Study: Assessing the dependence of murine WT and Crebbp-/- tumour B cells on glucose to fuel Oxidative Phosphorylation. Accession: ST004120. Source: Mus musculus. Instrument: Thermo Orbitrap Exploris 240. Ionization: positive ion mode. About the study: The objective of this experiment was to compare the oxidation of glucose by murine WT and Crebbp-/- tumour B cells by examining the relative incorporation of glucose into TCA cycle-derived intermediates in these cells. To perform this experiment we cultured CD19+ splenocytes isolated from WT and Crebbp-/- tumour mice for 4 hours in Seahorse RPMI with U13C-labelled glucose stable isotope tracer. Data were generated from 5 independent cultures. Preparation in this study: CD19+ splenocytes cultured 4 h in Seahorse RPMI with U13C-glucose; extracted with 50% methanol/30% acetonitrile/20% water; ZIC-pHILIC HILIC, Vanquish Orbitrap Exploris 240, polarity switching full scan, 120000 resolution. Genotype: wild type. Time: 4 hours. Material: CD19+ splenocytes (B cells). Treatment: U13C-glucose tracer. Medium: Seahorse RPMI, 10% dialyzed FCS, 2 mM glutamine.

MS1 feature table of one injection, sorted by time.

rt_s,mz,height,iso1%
939,544.753,8.0e4,-
939,660.683,6.5e4,-
939,460.744,6.4e4,-
939,650.717,5.5e4,-
939,730.690,5.1e4,-
939,119.090,5.0e4,-
939,356.778,4.9e4,-
939,582.709,4.8e4,-
940,360.814,9.0e4,-
940,504.735,6.6e4,-
942,194.118,1.0e6,-
943,252.049,2.3e5,-
943,238.891,5.4e4,-
943,316.815,4.9e4,-
944,232.040,1.0e5,-
944,196.878,5.2e4,-
944,709.935,4.3e4,-
946,234.870,8.0e4,-
947,144.927,7.4e5,-
947,252.049,2.3e5,-
947,156.945,4.7e4,-
948,104.071,1.0e6,-
948,194.085,6.6e5,-
948,300.841,9.2e4,-
948,258.852,5.7e4,-
948,218.860,5.2e4,-
948,222.917,5.1e4,-
949,250.892,4.4e5,-
949,228.196,2.6e5,-
949,212.088,2.2e5,-
949,334.874,8.4e4,-
949,202.918,6.3e4,-
949,272.033,6.2e4,-
949,242.878,6.0e4,-
949,340.834,4.5e4,-
950,95.061,9.5e5,-
950,234.918,2.7e5,-
950,290.884,2.6e5,-
950,274.910,1.4e5,-
950,356.856,9.7e4,-
950,178.903,8.7e4,-
950,418.856,4.5e4,-
950,340.882,4.3e4,-
951,194.118,1.0e6,-
951,118.086,5.8e5,-
951,215.094,1.1e5,-
951,377.997,6.0e4,-
951,180.964,6.0e4,-
951,182.949,4.8e4,-
951,196.938,4.7e4,-
952,218.896,1.5e5,-
952,180.904,1.1e5,-
952,228.007,8.4e4,-
952,312.026,7.4e4,-
953,128.954,4.5e5,-
953,284.867,1.2e5,-
953,202.886,6.3e4,-
953,234.923,5.0e4,-
953,312.900,4.7e4,-
955,95.061,9.6e5,-
956,461.139,2.5e5,-
956,97.991,2.1e5,-
956,100.077,1.1e5,-
956,100.079,4.4e4,-
957,194.118,1.0e6,-
957,329.005,6.4e4,-
957,709.792,4.5e4,-
958,90.091,4.4e5,4
960,209.069,7.8e4,-
961,672.227,4.5e4,-
962,194.118,1.0e6,-
964,212.089,2.4e5,-
964,186.944,8.7e4,-
965,212.099,6.8e5,-
965,128.954,6.5e5,-
965,212.103,2.4e5,-
965,168.946,2.2e5,-
965,296.052,1.4e5,-
965,215.094,1.3e5,-
965,268.893,9.5e4,-
965,186.912,7.1e4,-
965,140.972,5.8e4,-
965,407.190,5.4e4,-
965,308.886,4.4e4,-
968,118.086,5.9e5,-
968,102.055,2.9e5,-
968,180.904,4.7e4,-
971,202.922,1.9e5,-
971,218.949,9.4e4,-
971,175.133,4.8e4,-
971,187.096,4.3e4,-
973,118.086,5.8e5,-
973,162.929,1.6e5,-
973,215.094,1.3e5,17
973,142.948,9.3e4,-
973,398.187,4.3e4,-
974,164.930,1.3e5,-
974,362.023,7.7e4,-
974,226.937,5.5e4,-
974,226.905,5.0e4,-
